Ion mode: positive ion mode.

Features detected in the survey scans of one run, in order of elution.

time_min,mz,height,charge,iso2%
7.65,394.332,1.4e4,1,-
7.65,353.235,5.9e3,-,-
7.65,123.091,5.4e3,-,-
7.65,109.075,3.1e3,-,-
7.65,385.179,8.0e3,-,-
7.65,295.241,5.3e3,-,-
7.65,331.593,4.6e3,-,-
7.65,421.232,3.3e3,-,-
7.66,701.450,3.1e3,1,-
7.66,437.193,1.2e4,-,-
7.66,438.296,9.0e3,1,-
7.67,443.215,1.8e4,1,-
7.67,416.313,9.7e3,-,-
7.67,546.488,8.0e3,1,-
7.67,511.199,7.5e3,1,-
7.67,752.537,6.9e3,-,-
7.67,689.400,6.6e3,-,-
7.67,677.451,5.3e3,1,-
7.67,391.197,4.6e3,-,-
7.67,344.243,1.2e4,-,-
7.67,363.286,7.8e3,-,-
7.67,732.554,7.1e3,-,-
7.67,406.328,6.1e3,-,-
7.67,757.388,5.5e3,1,48
7.67,747.600,5.2e3,1,-
7.67,747.488,4.5e3,1,-
7.67,455.170,3.7e3,-,-
7.67,599.496,3.6e3,1,-
7.67,107.085,3.5e3,-,-
7.67,526.320,3.2e3,-,-
7.68,189.164,2.1e4,1,-
7.68,161.132,2.1e4,-,-
7.68,263.530,2.0e4,-,-
7.68,184.073,1.7e4,-,-
7.68,133.100,1.5e4,-,-
7.68,790.563,1.4e4,1,-
7.68,543.478,1.3e4,-,-
7.68,221.224,1.2e4,1,-
7.68,734.568,1.2e4,-,-
7.68,744.594,1.1e4,1,-
7.68,135.116,9.7e3,-,-
7.68,105.069,9.5e3,-,-
7.68,119.085,9.5e3,-,-
7.68,259.242,8.0e3,-,-
7.68,91.054,8.0e3,-,-
7.68,303.216,7.6e3,-,-
7.68,121.101,7.5e3,-,-
7.68,181.159,6.5e3,-,-
7.68,123.117,6.1e3,-,-
7.68,167.143,6.0e3,-,-
7.68,750.536,5.4e3,1,-
7.68,137.131,4.5e3,-,-
7.68,731.600,4.0e3,-,-
7.68,542.488,3.6e3,-,-
7.68,821.646,3.5e3,1,-
7.68,909.536,3.4e3,-,-
7.68,743.557,3.0e3,-,-
7.68,403.282,2.2e4,-,-
7.68,666.481,1.8e4,1,13
7.68,193.158,1.7e4,-,-
7.68,147.116,1.7e4,-,-
7.68,746.600,1.5e4,1,12
7.68,149.133,1.5e4,-,-
7.68,179.142,1.5e4,1,-
7.68,207.174,1.5e4,1,-
7.68,163.148,1.4e4,1,-
7.68,221.227,1.2e4,1,-
7.68,788.621,1.2e4,1,-
7.68,723.495,1.1e4,-,-
7.68,772.614,1.0e4,1,-
7.68,165.127,9.6e3,-,-
7.68,360.221,8.8e3,-,-
7.68,812.615,8.2e3,-,-
7.68,109.100,7.5e3,-,-
7.68,95.085,6.6e3,-,-
7.68,561.486,6.4e3,1,-
7.68,711.538,6.3e3,1,-
7.68,151.110,5.1e3,-,-
7.68,428.331,4.6e3,-,-
7.68,182.961,4.6e3,-,-
7.68,322.274,4.5e3,-,-
7.68,334.164,4.4e3,-,-
7.68,858.590,4.1e3,-,-
7.68,735.587,4.0e3,-,-
7.68,550.432,3.9e3,1,-
7.68,760.867,3.7e3,-,-
7.69,792.584,1.7e4,-,-
7.69,762.606,1.3e4,-,-
7.69,341.164,8.9e3,-,-
7.69,457.350,8.0e3,-,-
7.69,764.547,6.7e3,1,-
7.69,820.608,5.0e3,-,-
7.69,544.490,4.5e3,-,-
7.69,703.847,4.1e3,-,-
7.69,774.545,4.0e3,-,-
7.69,953.564,3.2e3,1,84
7.69,153.128,3.1e3,-,-
7.69,707.375,1.8e4,-,-
7.69,816.585,1.5e4,1,-
7.69,835.660,1.5e4,1,31
7.69,830.565,1.4e4,1,-
7.69,724.518,1.0e4,-,-
7.69,780.837,7.6e3,-,-
7.69,709.376,7.1e3,1,-
7.69,740.553,6.1e3,-,-
7.69,775.363,5.8e3,1,47
7.69,808.872,5.8e3,-,-
7.69,345.243,4.4e3,-,-
7.69,695.418,3.8e3,-,-
7.69,321.226,3.6e3,-,-
7.70,461.187,1.3e4,1,-
7.70,941.608,6.8e3,1,43
7.70,381.295,5.0e3,-,-
7.70,822.529,3.9e3,-,-
7.70,909.548,3.5e3,-,-
7.70,685.383,3.1e3,-,-
7.70,639.390,1.3e4,1,57
7.70,741.535,1.3e4,1,25
7.70,582.368,6.4e3,1,-
7.70,473.142,4.9e3,-,-
7.70,388.286,3.8e3,-,-
7.70,900.561,3.3e3,1,-
7.70,236.070,3.2e3,-,-
7.71,818.598,8.6e3,1,-
7.71,874.551,5.5e3,-,-
7.71,721.477,5.4e3,1,-
7.71,749.512,3.6e3,-,-
7.71,799.519,3.3e3,-,-
7.71,432.249,3.0e3,-,-
7.71,848.539,1.7e4,1,-
7.71,793.553,1.4e4,-,-
7.71,876.568,1.3e4,1,-
7.71,824.538,7.7e3,-,-
7.71,582.375,6.1e3,-,-
7.71,713.442,5.1e3,-,-
7.71,280.095,3.5e3,-,-
7.71,622.435,3.1e3,-,-
7.71,167.987,3.1e3,-,-
7.72,628.530,3.8e3,-,-
7.72,865.517,3.7e3,1,-
7.72,369.298,8.0e3,-,-
7.72,362.240,4.8e3,-,-
7.72,158.153,3.7e3,-,-
7.72,670.417,3.2e3,-,-
7.73,313.272,1.3e4,1,-
7.73,133.062,3.9e3,-,-
7.73,485.358,3.3e3,-,-
7.76,218.151,3.9e3,-,-
7.76,413.325,1.9e4,-,-
7.76,414.323,4.9e3,-,-
7.77,217.104,7.5e3,-,-
7.77,383.201,5.2e3,-,-
7.78,770.612,4.1e3,-,-
7.78,165.113,3.2e3,-,-
7.78,765.426,8.0e3,1,-
7.79,210.128,4.1e3,-,-
7.79,665.464,8.3e3,-,-
7.79,256.263,3.6e3,-,-
7.80,229.139,8.2e3,-,-
7.80,166.101,5.1e3,-,-
7.80,516.386,4.4e3,-,-
7.80,150.102,4.0e3,-,-
7.80,230.138,3.4e3,-,-
7.80,605.550,6.9e3,-,-
7.80,313.256,3.6e3,-,-
7.80,384.305,3.3e3,-,-
7.81,378.295,7.5e3,-,-
7.81,471.335,4.1e3,-,-
7.81,369.211,3.1e3,-,-
7.81,628.539,3.0e3,-,-
7.81,540.448,3.2e3,-,-
7.82,400.282,1.4e4,1,-
7.82,339.289,1.2e4,-,-
7.82,357.309,1.2e4,1,-
7.82,265.250,5.6e3,-,-
7.82,578.416,3.1e3,-,-
7.83,379.282,7.6e3,1,-
7.83,265.253,4.8e3,1,-
7.83,69.994,4.3e3,-,-
7.83,218.148,3.7e3,-,-
7.84,289.254,2.2e4,-,-
7.84,290.254,5.0e3,-,-
7.84,691.419,4.2e3,-,-
7.84,329.233,3.2e3,-,-
7.84,804.551,1.7e4,1,-
7.84,345.212,1.5e4,-,-
7.84,766.570,1.3e4,-,-
7.84,419.213,8.8e3,1,-
7.84,782.851,8.1e3,-,-
7.84,728.574,7.0e3,-,-
7.84,271.242,6.9e3,-,-
7.84,769.579,6.8e3,-,-
7.84,725.833,5.1e3,-,-
7.84,757.542,5.0e3,-,-
7.84,709.493,4.9e3,-,-
7.84,770.595,4.6e3,-,-
7.84,818.603,4.2e3,-,-
7.84,755.539,3.0e3,-,-
7.85,850.552,1.5e4,1,9
7.85,450.294,8.3e3,-,-
